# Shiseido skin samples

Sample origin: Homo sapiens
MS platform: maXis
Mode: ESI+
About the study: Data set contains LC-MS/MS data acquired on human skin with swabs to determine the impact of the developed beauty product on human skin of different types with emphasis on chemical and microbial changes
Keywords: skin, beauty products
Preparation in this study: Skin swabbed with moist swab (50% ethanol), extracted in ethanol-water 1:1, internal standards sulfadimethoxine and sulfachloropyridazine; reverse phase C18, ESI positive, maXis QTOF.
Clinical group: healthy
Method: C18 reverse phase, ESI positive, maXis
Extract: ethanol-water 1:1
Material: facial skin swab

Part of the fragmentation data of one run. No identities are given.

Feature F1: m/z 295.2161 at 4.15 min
+++ (> 50 %): 277.2153
+ (≤ 15 %): 179.1429, 189.1139, 278.2171, 259.2011, 91.0560, 161.1328, 151.1090, 231.2053, 171.0990

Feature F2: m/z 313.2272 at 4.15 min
+++ (> 50 %): 295.2276, 277.2173
++ (15–50 %): 195.1371, 213.1473, 249.2214
+ (≤ 15 %): 165.1257, 296.2329, 278.2208, 241.1939, 107.0862

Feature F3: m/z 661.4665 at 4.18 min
+++ (> 50 %): 213.1485, 295.2270
++ (15–50 %): 277.2149, 195.1366
+ (≤ 15 %): 214.1468, 313.2391, 296.2310, 173.1168, 151.1110, 353.2361

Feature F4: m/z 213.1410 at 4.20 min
+++ (> 50 %): 195.1350, 194.1039, 149.1300
++ (15–50 %): 133.1006, 95.0847, 177.1270, 159.1179, 145.0658, 167.0963, 185.1030

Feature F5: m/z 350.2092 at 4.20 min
+++ (> 50 %): 173.1156, 333.1690, 229.0717, 277.2190, 295.2232, 189.1193
++ (15–50 %): 282.1618, 213.1463, 236.1683, 269.1120

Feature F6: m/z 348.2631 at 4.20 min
+++ (> 50 %): 173.1159
++ (15–50 %): 189.1118, 213.1495, 277.2188, 255.8796, 296.2279, 241.1315, 289.1474, 179.1174, 190.1181

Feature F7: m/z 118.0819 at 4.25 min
+++ (> 50 %): 118.0859
+ (≤ 15 %): 99.0482, 107.0501

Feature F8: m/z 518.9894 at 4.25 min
+++ (> 50 %): 507.4901, 199.1337
++ (15–50 %): 517.3505, 498.4944, 317.1338, 516.3482, 213.1261, 347.0685, 293.0305, 229.9167

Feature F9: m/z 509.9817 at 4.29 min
+++ (> 50 %): 507.4954
++ (15–50 %): 507.2749, 498.5028
+ (≤ 15 %): 291.9182, 164.1073, 497.4729, 312.9669, 265.0971, 402.0519, 339.9508

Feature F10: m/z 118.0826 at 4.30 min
+++ (> 50 %): 118.0849
++ (15–50 %): 100.0195, 106.5413

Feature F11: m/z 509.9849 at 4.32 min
+++ (> 50 %): 507.4952
++ (15–50 %): 498.4930, 489.4810
+ (≤ 15 %): 502.5926, 459.0071, 498.6702, 507.2960, 89.0579, 299.9319, 508.0054

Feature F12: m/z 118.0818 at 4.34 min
+++ (> 50 %): 118.0846
++ (15–50 %): 109.0395, 100.9983

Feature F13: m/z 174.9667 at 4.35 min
+++ (> 50 %): 173.0767, 151.9768, 169.9437
++ (15–50 %): 104.9279

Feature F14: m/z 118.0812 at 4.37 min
+++ (> 50 %): 100.0221, 116.0032

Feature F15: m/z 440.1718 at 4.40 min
+++ (> 50 %): 361.1819, 215.1135, 247.0220, 177.1605, 271.2097, 235.9468, 103.0774, 263.1602, 353.0407, 355.9718

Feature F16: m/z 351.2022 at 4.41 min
+++ (> 50 %): 349.1531
++ (15–50 %): 187.0846, 170.9065, 329.0025, 185.8999, 323.3885, 245.9058, 278.2725, 334.1797, 246.8883

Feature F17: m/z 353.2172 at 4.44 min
+++ (> 50 %): 351.2146
++ (15–50 %): 315.9418, 251.1804, 201.0521, 249.0934, 216.8866, 217.0323
+ (≤ 15 %): 267.0852, 336.2843, 202.1041

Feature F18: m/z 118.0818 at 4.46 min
+++ (> 50 %): 100.0254

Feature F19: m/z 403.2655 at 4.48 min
+++ (> 50 %): 270.2401
+ (≤ 15 %): 298.9062, 271.2421, 226.2148, 368.8706, 232.1104, 191.1446, 140.1445, 357.1187, 307.0212

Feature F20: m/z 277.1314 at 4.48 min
+++ (> 50 %): 201.0500, 248.9253, 219.0803
++ (15–50 %): 257.2509, 204.1063, 237.1421, 257.1945, 237.0846, 266.9429, 249.0664

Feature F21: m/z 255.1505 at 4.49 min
+++ (> 50 %): 195.1327
++ (15–50 %): 196.1381
+ (≤ 15 %): 235.9483, 191.1332, 123.0780, 107.0816, 200.9606, 221.9703, 135.0849, 152.1435

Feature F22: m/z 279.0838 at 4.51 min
+++ (> 50 %): 201.0458, 219.0575, 202.1094, 251.9962
++ (15–50 %): 189.9792, 127.0742, 244.0966, 164.8963, 267.9475, 111.0051

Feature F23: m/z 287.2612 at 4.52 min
+++ (> 50 %): 226.2161
+ (≤ 15 %): 270.2379, 227.0981, 221.9143, 183.1295, 267.9236, 168.0325, 227.2281, 254.8710, 238.8820

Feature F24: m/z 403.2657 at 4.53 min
+++ (> 50 %): 270.2416
++ (15–50 %): 226.2165, 271.2448, 202.1161, 321.8391, 284.8935, 314.2138
+ (≤ 15 %): 387.2040, 319.2214, 228.9934

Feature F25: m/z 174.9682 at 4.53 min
+++ (> 50 %): 174.9712
++ (15–50 %): 128.0748
+ (≤ 15 %): 130.0341

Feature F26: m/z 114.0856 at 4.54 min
+++ (> 50 %): 111.5156

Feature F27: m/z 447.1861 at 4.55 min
+++ (> 50 %): 297.1259
++ (15–50 %): 371.8738, 133.0657, 159.0699, 338.8889, 357.7960, 212.1373, 281.2063, 405.2199, 429.1614

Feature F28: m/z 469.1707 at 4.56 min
+++ (> 50 %): 424.9732, 410.3581, 453.3290, 408.9771, 246.8740, 247.1263, 432.7817, 438.9517, 342.9633, 133.0613

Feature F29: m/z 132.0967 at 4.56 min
+++ (> 50 %): 86.0937, 113.9911, 90.9486

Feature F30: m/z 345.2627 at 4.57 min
+++ (> 50 %): 226.2162
+ (≤ 15 %): 227.2205

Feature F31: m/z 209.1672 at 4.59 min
+++ (> 50 %): 98.0790, 85.1013, 190.1028, 161.0089, 192.9948
++ (15–50 %): 111.0987

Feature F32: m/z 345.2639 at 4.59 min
+++ (> 50 %): 226.2163
+ (≤ 15 %): 228.2207, 146.0822, 165.9911, 343.0999, 299.9053, 305.1672, 251.0213, 287.1960, 302.0498

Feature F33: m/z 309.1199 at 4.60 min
+++ (> 50 %): 176.9383, 269.9165, 191.1020, 259.0804, 235.1668, 235.0674, 268.9814, 167.0828, 291.2180, 263.1508

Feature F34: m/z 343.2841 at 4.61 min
+++ (> 50 %): 240.2317
++ (15–50 %): 241.2357

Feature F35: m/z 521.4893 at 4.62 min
+++ (> 50 %): 507.4945
++ (15–50 %): 519.3337, 498.4969, 103.0751, 177.1155, 498.9926, 395.4817
+ (≤ 15 %): 451.9760, 376.8788, 503.1876

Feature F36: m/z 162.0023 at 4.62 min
+++ (> 50 %): 84.9552, 143.9927
++ (15–50 %): 125.9856

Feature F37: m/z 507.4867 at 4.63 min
+++ (> 50 %): 430.8435, 411.9286, 165.1053, 171.0090, 219.1582, 505.3289, 454.5439, 385.2784, 261.0113, 271.0949

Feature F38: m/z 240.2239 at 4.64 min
+++ (> 50 %): 224.0319, 233.0948, 222.0714, 218.0556, 95.0868, 211.0494

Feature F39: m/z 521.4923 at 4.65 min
+++ (> 50 %): 507.4986
++ (15–50 %): 518.8240, 103.0721, 117.0879, 519.3309, 147.0989, 498.4938, 301.8809, 209.1275, 121.0865

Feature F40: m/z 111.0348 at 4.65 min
+++ (> 50 %): 79.0148, 99.0140, 106.0139, 85.0535
++ (15–50 %): 93.0111

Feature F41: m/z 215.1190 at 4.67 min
+++ (> 50 %): 105.0547
++ (15–50 %): 215.1202, 85.0272, 106.0560
+ (≤ 15 %): 136.9295, 123.0846

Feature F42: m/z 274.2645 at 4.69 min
+++ (> 50 %): 106.0824, 176.9490, 105.0540, 126.0884, 216.1328, 236.9627, 230.2517, 233.1180, 169.0358, 134.0683

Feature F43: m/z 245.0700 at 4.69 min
+++ (> 50 %): 234.9357, 88.0750, 194.1026, 228.0509
++ (15–50 %): 243.2258, 204.0221

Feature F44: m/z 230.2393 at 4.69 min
+++ (> 50 %): 212.2308, 206.9945, 124.9885, 182.0965, 168.1119
++ (15–50 %): 211.9852

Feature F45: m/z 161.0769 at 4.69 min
+++ (> 50 %): 144.0009, 150.0753
++ (15–50 %): 141.0673, 131.9680

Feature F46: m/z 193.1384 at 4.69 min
+++ (> 50 %): 83.0721, 176.9770
++ (15–50 %): 156.9647, 82.0651, 158.9740, 130.9987, 110.0932, 175.0005, 84.0786, 165.0081

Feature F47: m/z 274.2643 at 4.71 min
+++ (> 50 %): 176.9071, 198.9353, 252.9593, 224.9294, 234.9503, 210.9556
++ (15–50 %): 235.1024, 230.2394, 256.7261, 264.1908

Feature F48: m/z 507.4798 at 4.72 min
+++ (> 50 %): 221.1109, 239.1463, 498.4820, 272.8844, 317.9449, 282.1943, 505.3636, 133.0847, 326.3584, 235.1469

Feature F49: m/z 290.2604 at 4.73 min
+++ (> 50 %): 242.2501, 205.0798
++ (15–50 %): 244.1187, 273.1995, 251.9102, 288.2888, 275.1506, 272.2555, 194.9149, 220.9333

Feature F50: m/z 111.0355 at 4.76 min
+++ (> 50 %): 99.5290, 98.5129, 88.0232
++ (15–50 %): 90.5262, 103.7736
+ (≤ 15 %): 99.6119

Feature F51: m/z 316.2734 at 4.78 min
+++ (> 50 %): 280.2645
++ (15–50 %): 257.0781, 251.9126, 242.9070, 299.2763, 281.2624, 250.2518, 117.9975, 295.0874, 190.1719

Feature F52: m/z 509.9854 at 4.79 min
+++ (> 50 %): 507.4961
++ (15–50 %): 498.4864, 507.9970, 466.8202, 352.8821, 387.8927, 127.0729, 255.9787
+ (≤ 15 %): 444.4900, 173.1217

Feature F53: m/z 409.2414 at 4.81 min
+++ (> 50 %): 390.2996, 370.8748, 269.1287, 284.3110, 147.1004, 272.8846, 389.9503, 352.8739, 367.8907, 389.8941

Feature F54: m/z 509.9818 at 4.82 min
+++ (> 50 %): 507.4937, 498.4890
++ (15–50 %): 507.9901, 372.1093, 463.0746, 340.8156, 507.8082, 207.0309, 107.0683, 119.0853

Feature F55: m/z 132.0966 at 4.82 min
+++ (> 50 %): 113.9623, 86.0935

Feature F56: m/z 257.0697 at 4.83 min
+++ (> 50 %): 226.0594, 225.0515, 182.9337, 195.1289, 124.1210
++ (15–50 %): 185.0757, 216.0183

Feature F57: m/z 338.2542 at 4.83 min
+++ (> 50 %): 320.8963, 327.4034, 262.8906, 221.1881, 290.8922, 315.1831, 282.8850, 291.8843, 315.9030, 239.2353

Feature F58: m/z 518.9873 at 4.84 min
+++ (> 50 %): 507.5043, 498.4931
++ (15–50 %): 516.5051, 133.0847, 177.1129, 86.0971, 504.4927, 155.1438, 508.4970, 249.0118

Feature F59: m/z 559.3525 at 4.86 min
+++ (> 50 %): 103.0728
++ (15–50 %): 117.0890, 147.1013, 471.8125, 296.7092, 191.1238, 513.0001, 194.1360, 236.1592, 242.1581

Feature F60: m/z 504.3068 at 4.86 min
+++ (> 50 %): 117.0891, 147.0999, 103.0769, 131.1016
++ (15–50 %): 244.1511, 203.0549, 161.1212, 229.1523, 213.1132, 202.1191

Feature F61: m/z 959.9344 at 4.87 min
+++ (> 50 %): 831.2806, 247.0878, 191.0673, 694.3324, 221.1464, 689.8773, 880.7882, 342.8331, 313.0399, 137.0560

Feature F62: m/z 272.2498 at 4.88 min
+++ (> 50 %): 243.0539, 254.2470, 252.9633, 255.2699, 230.9878, 255.2393, 163.1208, 104.0710, 176.9029
++ (15–50 %): 255.9592

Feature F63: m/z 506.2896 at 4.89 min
+++ (> 50 %): 177.1113, 498.9861
++ (15–50 %): 253.1604, 103.0754, 147.0961, 191.1255, 504.3264, 158.0908, 133.0823, 466.5427

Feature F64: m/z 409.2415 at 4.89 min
+++ (> 50 %): 133.0968, 407.2007, 295.1815, 406.9972, 223.9273, 237.0481, 388.8836, 263.0839, 278.8831, 334.8515

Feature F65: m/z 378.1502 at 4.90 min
+++ (> 50 %): 360.1487, 361.1483
++ (15–50 %): 256.9055, 327.8778, 340.8750, 317.0362, 199.0054, 296.1910, 277.9051, 362.1349

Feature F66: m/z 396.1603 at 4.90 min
+++ (> 50 %): 378.1602, 360.1524
++ (15–50 %): 379.1638
+ (≤ 15 %): 302.1934, 173.1428, 376.8897, 378.3985, 177.0412, 316.8392, 379.2103

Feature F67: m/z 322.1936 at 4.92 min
+++ (> 50 %): 140.0359
+ (≤ 15 %): 141.0383, 142.0326, 123.1155, 263.1240, 203.9131, 290.9109

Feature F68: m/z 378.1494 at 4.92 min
+++ (> 50 %): 360.1496
++ (15–50 %): 312.8795, 361.1696, 240.2278, 336.8943, 368.9106, 270.9151, 369.3972
+ (≤ 15 %): 284.1952, 217.1073

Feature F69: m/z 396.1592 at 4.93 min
+++ (> 50 %): 378.1600, 360.1533
++ (15–50 %): 380.1640, 140.0678
+ (≤ 15 %): 379.1661, 209.0269, 343.2336, 352.0024, 362.1586, 386.3693

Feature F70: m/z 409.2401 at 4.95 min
+++ (> 50 %): 176.8996, 133.0506, 407.2516, 323.8976, 123.0871, 202.1121, 339.8690, 333.8490, 245.9138, 389.8798

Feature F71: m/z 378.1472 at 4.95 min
+++ (> 50 %): 175.1495, 360.1610, 179.0689, 292.8934, 298.9148, 234.8767
++ (15–50 %): 278.1729, 293.0627, 373.8743, 360.1309

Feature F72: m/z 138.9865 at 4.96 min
+++ (> 50 %): 102.9696, 84.9592, 120.9858
++ (15–50 %): 100.0206, 122.0928, 122.0225
+ (≤ 15 %): 105.8896

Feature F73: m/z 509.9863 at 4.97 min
+++ (> 50 %): 507.5023, 498.4816
++ (15–50 %): 395.4853, 449.4816, 500.8873, 314.8624, 451.4938, 494.9789, 370.2465, 326.1429

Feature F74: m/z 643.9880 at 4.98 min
+++ (> 50 %): 177.1115, 133.0849, 625.1156, 423.9405, 544.2427, 442.0118, 454.7746, 218.9109, 489.9731, 254.8866

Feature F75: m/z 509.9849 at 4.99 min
+++ (> 50 %): 507.5053, 177.1141
++ (15–50 %): 498.4903, 341.9276, 498.5229, 498.9760, 413.8545, 375.1914, 117.0905, 453.9510

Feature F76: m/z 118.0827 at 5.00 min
+++ (> 50 %): 118.0850
+ (≤ 15 %): 100.0258

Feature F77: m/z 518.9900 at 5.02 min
+++ (> 50 %): 498.4932, 507.4878, 89.0610, 133.0827, 177.1105, 516.5103
++ (15–50 %): 448.1439, 342.9343, 508.5594, 117.0948

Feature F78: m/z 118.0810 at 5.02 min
+++ (> 50 %): 118.0848
++ (15–50 %): 118.0319
+ (≤ 15 %): 118.1360

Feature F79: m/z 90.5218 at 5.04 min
+++ (> 50 %): 88.0207

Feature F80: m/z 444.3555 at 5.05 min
+++ (> 50 %): 314.8541, 307.2671, 209.0913, 161.1194, 109.0602, 133.0768, 319.3218, 298.9807, 369.0353, 232.1085

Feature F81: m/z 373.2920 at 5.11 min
+++ (> 50 %): 254.2470
++ (15–50 %): 255.2506

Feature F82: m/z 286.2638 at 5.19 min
+++ (> 50 %): 268.2621
++ (15–50 %): 238.2529, 254.0974, 284.2999, 240.9189, 250.2521, 245.0877, 269.2727
+ (≤ 15 %): 270.2696, 261.9225

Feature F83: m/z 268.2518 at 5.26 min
+++ (> 50 %): 176.9054, 257.1852, 260.9184, 248.9340, 222.1805, 227.9541
++ (15–50 %): 212.9173, 223.0200
+ (≤ 15 %): 262.3039

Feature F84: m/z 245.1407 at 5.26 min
+++ (> 50 %): 186.9940, 183.9269, 240.0400
++ (15–50 %): 209.9811

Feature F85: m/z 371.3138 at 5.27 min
+++ (> 50 %): 268.2621
++ (15–50 %): 269.2681
+ (≤ 15 %): 359.9088, 254.2472, 278.8411, 161.1347, 325.8874, 353.1964, 242.8977, 270.2703

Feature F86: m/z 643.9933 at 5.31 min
+++ (> 50 %): 133.0883, 195.1252, 177.1149, 504.8172, 455.7844, 136.0104
++ (15–50 %): 255.1428, 463.2062, 565.4316, 457.2432

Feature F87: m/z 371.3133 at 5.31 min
+++ (> 50 %): 268.2639
++ (15–50 %): 336.0122, 368.9035, 171.1027, 339.8662
+ (≤ 15 %): 309.1546, 186.9995, 204.9482, 369.2976, 360.8850

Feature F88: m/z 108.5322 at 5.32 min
+++ (> 50 %): 98.5089, 97.5171, 100.5127, 88.0239, 96.0104, 90.5236
++ (15–50 %): 91.4738, 99.5294, 90.9458, 91.1761

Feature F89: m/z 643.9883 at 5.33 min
+++ (> 50 %): 179.0703, 445.7576, 133.0798, 117.0893, 413.7961, 371.2325, 417.4551, 608.7259, 365.8144, 403.7299

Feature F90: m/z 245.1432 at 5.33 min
+++ (> 50 %): 236.0258
++ (15–50 %): 240.9259, 141.9441

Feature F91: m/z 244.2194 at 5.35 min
+++ (> 50 %): 244.2213, 227.1950, 110.1057
++ (15–50 %): 198.4803, 242.3969, 226.5096
+ (≤ 15 %): 105.1616

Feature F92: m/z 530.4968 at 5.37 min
+++ (> 50 %): 133.0853, 507.5029
++ (15–50 %): 113.0613, 447.7898, 488.3120, 305.8370, 145.0769, 456.8708, 161.1207, 175.9943

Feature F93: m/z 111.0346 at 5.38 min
+++ (> 50 %): 77.0158, 91.0235, 97.0268, 88.0216, 79.0158, 87.0054

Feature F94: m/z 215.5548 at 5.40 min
+++ (> 50 %): 105.0342
++ (15–50 %): 197.0098, 160.9908, 195.0500, 204.0536
+ (≤ 15 %): 198.0464, 198.0234, 177.0365, 106.0374, 179.0258

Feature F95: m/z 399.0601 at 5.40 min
+++ (> 50 %): 215.0216, 389.0956, 382.1517
++ (15–50 %): 267.0545, 371.0761, 353.0653, 160.9988, 239.1053, 217.0274, 197.0173

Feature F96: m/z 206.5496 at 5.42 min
+++ (> 50 %): 105.0336
++ (15–50 %): 197.0162, 160.9918
+ (≤ 15 %): 179.0021, 166.1109, 178.1270, 195.0427, 203.0581, 191.1351

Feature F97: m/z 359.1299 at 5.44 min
+++ (> 50 %): 341.1307
++ (15–50 %): 190.9549, 172.9435, 208.9645
+ (≤ 15 %): 177.9347, 341.2591, 323.1168, 325.8715, 343.1305, 138.9233

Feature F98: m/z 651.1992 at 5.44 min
+++ (> 50 %): 337.1024
++ (15–50 %): 338.1020, 464.2700, 479.7958, 186.1193, 457.4922, 525.7086, 306.8380, 408.8387, 532.4394

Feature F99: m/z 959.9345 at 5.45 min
+++ (> 50 %): 958.0024, 713.7092, 545.0679, 919.5914, 738.8403, 754.6987, 133.0868, 658.8930, 751.4552, 428.9686

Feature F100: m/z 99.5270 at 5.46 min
+++ (> 50 %): 88.0203
++ (15–50 %): 79.0198

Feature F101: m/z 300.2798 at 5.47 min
+++ (> 50 %): 282.2790
+ (≤ 15 %): 283.2805, 264.2711, 233.9105, 252.2703, 293.2081, 265.9025, 95.0794, 208.2009

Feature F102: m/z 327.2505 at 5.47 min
+++ (> 50 %): 226.2185, 117.0534
++ (15–50 %): 308.9083, 179.0467, 250.0371, 207.0318, 290.9630, 310.9157, 242.1610, 316.9155

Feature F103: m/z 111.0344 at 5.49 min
+++ (> 50 %): 99.0134, 88.0207, 88.0150, 97.0304
++ (15–50 %): 109.0375

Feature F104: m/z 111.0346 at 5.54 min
+++ (> 50 %): 87.0027, 97.0273, 109.0391
++ (15–50 %): 92.9413, 74.9755, 79.0173, 88.0225

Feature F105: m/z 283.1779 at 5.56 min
+++ (> 50 %): 265.0634, 223.0240, 230.9369, 247.2425, 252.9240, 223.0977, 266.2097
++ (15–50 %): 229.0812

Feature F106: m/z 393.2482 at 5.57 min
+++ (> 50 %): 109.0607, 343.2019, 286.8888, 260.9995, 382.8899, 289.8434, 377.3518, 347.1852, 372.9991, 356.1417

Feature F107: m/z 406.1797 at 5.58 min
+++ (> 50 %): 388.1813
++ (15–50 %): 320.8923, 387.2852, 272.2408, 342.8498, 273.0074, 356.8964, 389.2148, 373.2101, 97.1009

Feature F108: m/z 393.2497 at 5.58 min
+++ (> 50 %): 295.3278, 206.1545, 237.1007, 327.8823, 233.8942, 173.0252, 359.8729, 272.8964, 286.1758, 345.1569

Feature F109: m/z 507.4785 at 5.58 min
+++ (> 50 %): 89.0582, 498.5012, 103.0767, 498.9979, 468.2819, 235.1436
++ (15–50 %): 174.1355, 480.5229, 249.1662, 489.4884

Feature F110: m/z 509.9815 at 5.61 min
+++ (> 50 %): 507.5008
++ (15–50 %): 498.4918, 453.9586, 352.7882, 485.4508, 342.8916, 396.6618, 117.0903, 367.8505, 491.9964

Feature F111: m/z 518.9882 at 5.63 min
+++ (> 50 %): 507.5016, 498.4889
++ (15–50 %): 508.0052, 480.4545, 500.9928
+ (≤ 15 %): 147.1042, 466.7953, 487.4435, 117.0910, 191.1246

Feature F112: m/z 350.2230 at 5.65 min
+++ (> 50 %): 140.0383
++ (15–50 %): 329.8887, 341.8855, 308.9090, 219.9489, 331.8798, 101.0586, 312.1808, 295.1397, 300.8603

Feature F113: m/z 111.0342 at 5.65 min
+++ (> 50 %): 97.0272, 88.0199, 79.0156, 109.0311

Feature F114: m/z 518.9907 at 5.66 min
+++ (> 50 %): 507.5009, 509.9954, 498.4912
++ (15–50 %): 507.9945, 452.9799, 250.9067, 447.4436, 232.1133, 436.8286, 511.1528

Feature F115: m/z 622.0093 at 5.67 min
+++ (> 50 %): 540.0117, 145.1179, 351.9553, 412.0070, 620.4310, 534.8914, 558.0079, 414.9831, 477.3195, 117.0868

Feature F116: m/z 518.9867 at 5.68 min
+++ (> 50 %): 104.1049, 184.0763, 516.4981
++ (15–50 %): 507.4928, 498.4940, 517.3952, 299.9280, 475.3937, 510.0158, 444.8199

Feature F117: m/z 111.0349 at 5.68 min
+++ (> 50 %): 88.0220
++ (15–50 %): 99.0157, 79.0117, 96.0095, 78.9975
+ (≤ 15 %): 98.8892

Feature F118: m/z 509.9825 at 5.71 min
+++ (> 50 %): 496.9312, 421.6930, 297.1564, 498.4871, 207.0695, 304.3405, 372.8729, 443.8610, 473.1385, 337.9441
